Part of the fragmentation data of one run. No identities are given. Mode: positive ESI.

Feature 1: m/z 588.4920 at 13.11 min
strong (>30%): 570.5170 282.2818 264.2681 165.0868 283.2904 250.1734 282.2950 366.1971 534.4966
medium (5-30%): 571.4109 256.9310 435.2831 552.5010 100.1151

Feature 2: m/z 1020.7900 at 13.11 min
strong (>30%): 1020.8019 173.1528
medium (5-30%): 600.8094 115.1114 347.2910 231.1980 101.1007 929.2313 289.2371 599.4468 959.5290 1001.1669 954.4684 97.0988

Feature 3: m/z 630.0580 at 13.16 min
strong (>30%): 590.2840 271.2488 630.0583 541.2432 613.4914 329.1238 412.0723 529.4747 420.2303 588.9590 278.2140 532.4199 314.1554 338.1590

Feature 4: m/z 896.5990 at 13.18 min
strong (>30%): 896.5966
medium (5-30%): 478.9586 642.3127 779.9781 618.1675
weak (<5%): 438.8196

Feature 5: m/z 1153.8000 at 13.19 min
strong (>30%): 1153.7844
medium (5-30%): 953.6208
weak (<5%): 637.3850 1112.9375

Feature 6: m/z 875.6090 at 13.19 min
strong (>30%): 707.4363 576.2742 598.4688 645.4630 822.4294 703.5295 726.4780 769.4980 411.9883 221.0908 591.5480 637.9773 870.2104 700.4683

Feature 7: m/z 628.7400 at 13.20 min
strong (>30%): 575.5371 333.2004 445.1547 133.0898 77.0420 371.1718 122.9281 165.1171 566.4279 606.0773 73.0257 498.8026 89.0577 144.0763

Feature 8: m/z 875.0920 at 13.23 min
strong (>30%): 875.0815
medium (5-30%): 281.0480 221.0892 852.0540 101.0735 576.5153 812.7784 355.0830 543.3569 706.4286 707.4330 227.2072 355.0707 389.2392

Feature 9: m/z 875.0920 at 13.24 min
strong (>30%): 875.0856
medium (5-30%): 209.1333 458.2950 157.1236 451.3054 707.4614 831.3079 725.2117 227.2078 356.0746 732.5294
weak (<5%): 516.2276 858.4863

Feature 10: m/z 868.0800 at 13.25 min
strong (>30%): 868.0803
medium (5-30%): 298.7437 751.0405 222.1313 846.5595 600.4464 212.1486 391.2683 441.2258 553.2683 776.5047 835.6239 427.1061 788.6303

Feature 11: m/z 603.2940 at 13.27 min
strong (>30%): 167.0664 88.0760 357.9674 162.9910 328.1365 341.1975 591.9238 277.1832 475.2765 479.3948

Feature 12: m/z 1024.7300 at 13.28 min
strong (>30%): 901.1074 740.0287 944.6769 312.1523 823.5585 1007.6986 474.3914 797.0203 346.0603 912.6319

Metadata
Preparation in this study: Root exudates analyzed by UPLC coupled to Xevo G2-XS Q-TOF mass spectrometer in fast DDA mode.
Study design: Root exudates of about 19 cover crop species were profiled by untapped LC-MS/MS in data-dependent acquisition mode. Each species has about three replicates, alongside pooled QC and blank samples. The design supports comparing exudate profiles between species.
Run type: pooled QC
Title: CoverCrop RootExudates LCMS/MS DDA
Keywords: cover crops
